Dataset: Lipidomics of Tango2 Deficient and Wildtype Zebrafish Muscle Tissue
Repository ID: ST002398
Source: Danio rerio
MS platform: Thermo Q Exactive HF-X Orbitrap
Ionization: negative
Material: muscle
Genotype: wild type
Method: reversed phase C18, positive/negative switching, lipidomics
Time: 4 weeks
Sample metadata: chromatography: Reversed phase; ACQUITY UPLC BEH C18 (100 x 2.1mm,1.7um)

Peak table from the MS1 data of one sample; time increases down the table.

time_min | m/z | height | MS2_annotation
7.42 | 383.1906 | 6.6e6 |
7.42 | 429.1554 | 5.0e6 |
7.44 | 495.4432 | 7.1e6 |
7.44 | 605.4076 | 4.3e6 |
7.63 | 870.5316 | 1.3e7 |
7.63 | 810.5109 | 6.0e6 |
7.81 | 846.5319 | 4.7e7 |
7.81 | 786.5103 | 2.1e7 | C45H74NO8P [M-H]-
7.88 | 782.4785 | 7.4e6 | PE 40:10, C45H70NO8P [M-H]-
7.97 | 822.5316 | 8.5e7 |
7.97 | 762.5100 | 3.9e7 |
7.97 | 867.5204 | 7.2e6 |
7.97 | 796.5161 | 4.9e6 | C42H74NO8P [M+HCOO]-
7.99 | 896.5472 | 3.9e7 |
7.99 | 836.5260 | 1.3e7 | C49H76NO8P [M-H]-
8.06 | 758.4786 | 1.6e7 | PE 38:8, C43H70NO8P [M-H]-
8.10 | 878.5002 | 4.2e7 |
8.15 | 791.4680 | 4.3e6 | PA 44:12, C47H69O8P [M-H]-
8.22 | 872.5473 | 1.2e8 | C48H78NO8P [M+HCOO]-
8.22 | 812.5264 | 5.0e7 |
8.24 | 848.5476 | 1.3e7 |
8.24 | 788.5257 | 5.6e6 |
8.24 | 734.4788 | 4.5e6 | PE 36:6, C41H70NO8P [M-H]-
8.26 | 808.4948 | 5.2e7 | PE 42:11, C47H72NO8P [M-H]-
8.26 | 796.5168 | 5.0e6 |
8.26 | 446.3774 | 4.6e6 |
8.26 | 862.5849 | 4.6e6 |
8.31 | 628.4633 | 8.8e6 |
8.37 | 912.5335 | 3.6e6 |
8.40 | 922.5631 | 1.4e8 |
8.40 | 862.5420 | 5.2e7 |
8.40 | 1800.1267 | 4.6e6 |
8.40 | 712.4942 | 4.2e6 | C39H72NO8P [M-H]-
8.42 | 772.5158 | 6.7e6 |
8.42 | 1662.0588 | 3.8e6 |
8.46 | 784.4945 | 8.2e7 |
8.46 | 898.5631 | 2.9e7 | PC 42:10, C50H80NO8P [M+HCOO]-
8.46 | 838.5433 | 1.1e7 |
8.49 | 507.4792 | 1.3e7 |
8.51 | 798.5316 | 2.8e7 |
8.51 | 738.5102 | 1.3e7 | C41H74NO8P [M-H]-
8.51 | 902.5579 | 5.4e6 |
8.53 | 848.5474 | 7.4e7 | C46H78NO8P [M+HCOO]-
8.53 | 788.5262 | 3.1e7 | C45H76NO8P [M-H]-
8.53 | 874.5625 | 9.7e6 | PC 40:8, C48H80NO8P [M+HCOO]-
8.53 | 814.5407 | 3.8e6 |
8.58 | 1638.0571 | 6.4e6 |
8.60 | 855.5051 | 1.2e7 | PI 36:5, C45H77O13P [M-H]-
8.62 | 834.5107 | 4.2e8 | PE 44:12, C49H74NO8P [M-H]-
8.62 | 1670.0269 | 1.8e7 |
8.62 | 902.4978 | 6.6e6 |
8.64 | 881.5207 | 2.6e7 | PI 38:6, C47H79O13P [M-H]-
8.64 | 537.4901 | 6.7e6 | C34H65O4-
8.66 | 1614.0561 | 1.6e7 |
8.66 | 822.5334 | 1.4e7 |
8.66 | 762.5073 | 6.5e6 |
8.68 | 898.5629 | 1.8e7 |
8.68 | 838.5421 | 7.8e6 |
8.71 | 824.5474 | 1.3e8 |
8.71 | 764.5257 | 5.8e7 |
8.71 | 810.5098 | 4.7e7 | PE 42:10, C47H74NO8P [M-H]-
8.71 | 1604.0932 | 4.7e6 |
8.73 | 924.5785 | 1.4e7 |
8.73 | 864.5581 | 4.9e6 |
8.75 | 848.5474 | 5.2e7 | C46H78NO8P [M+HCOO]-
8.75 | 788.5260 | 2.2e7 | C45H76NO8P [M-H]-
8.75 | 832.5521 | 1.5e7 |
8.75 | 772.5317 | 6.6e6 | C45H76NO7P [M-H]-
8.75 | 916.5748 | 3.6e6 |
8.77 | 760.4944 | 3.5e7 | PE 38:7, C43H72NO8P [M-H]-
8.77 | 857.5204 | 1.3e7 | PI 36:4, C45H79O13P [M-H]-
8.82 | 836.5518 | 4.6e6 |
8.88 | 814.5419 | 7.0e7 |
8.90 | 874.5628 | 1.7e8 |
8.90 | 810.5098 | 3.6e7 | PE 42:10, C47H74NO8P [M-H]-
8.90 | 719.5364 | 1.5e7 | SM 32:1;O2, C37H75N2O6P [M+HCOO]-
8.90 | 786.5350 | 6.5e6 |
8.90 | 1704.1276 | 5.6e6 |
8.90 | 769.5041 | 4.7e6 | PG 36:4, C42H75O10P [M-H]-
8.93 | 798.5317 | 6.4e7 |
8.93 | 738.5101 | 2.9e7 | C41H74NO8P [M-H]-
8.93 | 850.5628 | 2.5e7 |
8.93 | 659.5152 | 1.8e7 |
8.93 | 1628.0925 | 4.7e6 |
8.93 | 726.5095 | 4.3e6 |
8.93 | 768.4991 | 3.7e6 |
8.95 | 736.4943 | 1.6e7 | PE 36:5, C41H72NO8P [M-H]-
8.95 | 790.5416 | 1.0e7 |
8.97 | 836.5240 | 5.6e7 |
8.97 | 881.5210 | 2.8e7 | PI 38:6, C47H79O13P [M-H]-
8.97 | 904.5747 | 3.8e6 |
8.99 | 907.5369 | 3.4e7 | PI 40:7, C49H81O13P [M-H]-
8.99 | 812.5506 | 1.2e7 |
8.99 | 950.5941 | 1.1e7 |
8.99 | 752.5254 | 6.2e6 |
9.05 | 924.5787 | 4.0e7 |
9.05 | 864.5568 | 1.2e7 |
9.05 | 1151.7087 | 6.9e6 |
9.07 | 778.5154 | 8.3e6 |
9.07 | 869.5211 | 8.1e6 | PI 37:5, C46H79O13P [M-H]-
9.10 | 900.5786 | 3.2e7 |
9.10 | 840.5579 | 1.3e7 |
9.12 | 774.5316 | 1.7e7 | PC 32:2, C40H76NO8P [M+HCOO]-
9.12 | 714.5099 | 9.1e6 |
9.12 | 729.6172 | 3.6e6 |
9.14 | 786.5101 | 1.8e8 | PE 40:8, C45H74NO8P [M-H]-
9.14 | 836.5482 | 3.2e7 |
9.14 | 1574.0263 | 3.6e6 |
9.16 | 862.5621 | 1.2e7 |
9.16 | 762.5093 | 7.7e6 |
9.16 | 710.4788 | 5.1e6 |
9.19 | 876.5780 | 1.3e7 |
9.19 | 816.5580 | 5.1e6 |
9.23 | 857.5210 | 2.1e7 |
9.23 | 918.5899 | 1.3e7 |
9.23 | 863.5488 | 1.2e7 |
9.23 | 858.5695 | 4.5e6 |
9.25 | 834.5680 | 2.3e7 |
9.25 | 774.5458 | 9.7e6 |
9.27 | 824.5474 | 2.7e8 |
9.27 | 764.5257 | 1.2e8 |
9.27 | 836.5256 | 6.7e7 | C49H76NO8P [M-H]-
9.27 | 883.5366 | 5.6e7 | PI 38:5, C47H81O13P [M-H]-
9.27 | 808.5522 | 1.5e7 |
9.27 | 1604.0936 | 1.5e7 |
9.27 | 1630.1094 | 9.8e6 |
9.27 | 748.5308 | 7.1e6 |
9.27 | 733.5528 | 4.1e6 | SM 33:1;O2, C38H77N2O6P [M+HCOO]-
9.27 | 1616.0746 | 4.1e6 |
9.29 | 850.5630 | 1.1e8 | C46H80NO8P [M+HCOO]-
9.29 | 790.5421 | 4.8e7 |
9.31 | 930.5891 | 9.8e6 |
9.31 | 1592.0773 | 4.2e6 |
9.31 | 870.5680 | 3.6e6 |
9.34 | 812.5249 | 5.3e7 |
9.36 | 833.5200 | 7.9e6 | PI 34:2, C43H79O13P [M-H]-
9.36 | 806.4999 | 5.6e6 | C44H73NO10P-
9.36 | 926.5949 | 5.4e6 |
9.36 | 718.4834 | 4.6e6 |
9.38 | 894.5903 | 1.0e7 |
9.38 | 748.4941 | 6.6e6 | PE 37:6, C42H72NO8P [M-H]-
9.40 | 800.5473 | 3.4e8 | PC 34:3, C42H78NO8P [M+HCOO]-
9.40 | 740.5258 | 1.6e8 |
9.40 | 1556.0939 | 2.1e7 |
9.40 | 744.5000 | 7.4e6 |
9.42 | 766.5415 | 1.1e8 | C43H78NO8P [M-H]-
9.42 | 1582.1094 | 2.5e7 |
9.42 | 859.5365 | 1.3e7 | PI 36:3, C45H81O13P [M-H]-
9.42 | 765.5784 | 9.9e6 |
9.42 | 705.5572 | 9.7e6 |
9.42 | 895.5383 | 7.5e6 |
9.44 | 826.5629 | 2.3e8 |
9.44 | 1608.1229 | 1.0e7 |
9.44 | 774.5082 | 8.2e6 | PE 39:7, C44H74NO8P [M-H]-
9.44 | 673.5305 | 5.3e6 |
9.44 | 902.5944 | 4.1e6 |
9.46 | 1518.0587 | 6.3e6 |
9.46 | 952.6100 | 4.4e6 |
9.51 | 883.5366 | 8.7e7 | PI 38:5, C47H81O13P [M-H]-
9.51 | 736.4946 | 7.7e7 | PE 36:5, C41H72NO8P [M-H]-
9.51 | 762.5094 | 6.9e7 | PE 38:6, C43H74NO8P [M-H]-
9.51 | 832.5151 | 5.2e6 |
9.53 | 549.5266 | 1.1e7 |
9.53 | 1568.0749 | 5.4e6 |
9.53 | 1542.0574 | 3.5e6 |
9.55 | 944.6051 | 4.4e7 |
9.55 | 778.5414 | 1.4e7 |
9.55 | 839.5649 | 1.3e7 |
9.55 | 732.5655 | 6.9e6 |
9.55 | 747.4984 | 5.9e6 |
9.55 | 866.5937 | 4.9e6 |
9.55 | 842.5344 | 4.1e6 |
9.57 | 884.5845 | 1.4e7 |
9.57 | 788.5483 | 8.1e6 | PC 33:2, C41H78NO8P [M+HCOO]-
9.57 | 728.5257 | 5.2e6 | C40H76NO8P [M-H]-
9.57 | 1750.1648 | 4.2e6 |
9.57 | 1594.1002 | 4.0e6 |
9.59 | 790.5417 | 3.1e8 | C45H78NO8P [M-H]-
9.59 | 1606.1096 | 8.6e6 |
9.59 | 1632.1252 | 8.3e6 |
9.59 | 1644.1253 | 5.5e6 |
9.59 | 327.2334 | 3.8e6 |
9.61 | 850.5630 | 7.1e8 |
9.61 | 834.5684 | 7.8e7 |
9.61 | 1656.1272 | 6.5e7 |
9.61 | 1682.1422 | 3.2e7 |
9.61 | 774.5469 | 3.2e7 | C45H78NO7P [M-H]-
9.61 | 1640.1321 | 1.3e7 |
9.61 | 703.5418 | 4.5e6 |
9.61 | 763.5611 | 4.1e6 |
9.63 | 840.5323 | 5.1e6 |
9.63 | 1708.1577 | 4.8e6 |
9.65 | 876.5785 | 2.1e8 | PC 40:7, C48H82NO8P [M+HCOO]-
9.65 | 816.5577 | 8.6e7 |
9.65 | 770.5151 | 1.8e7 |
9.65 | 1620.1164 | 3.6e6 |
9.67 | 738.5102 | 2.0e8 | PE 36:4, C41H74NO8P [M-H]-
9.67 | 712.4944 | 9.9e7 |
9.67 | 771.5204 | 9.7e7 | PG 36:3, C42H77O10P [M-H]-
9.67 | 859.5361 | 2.8e7 | PI 36:3, C45H81O13P [M-H]-
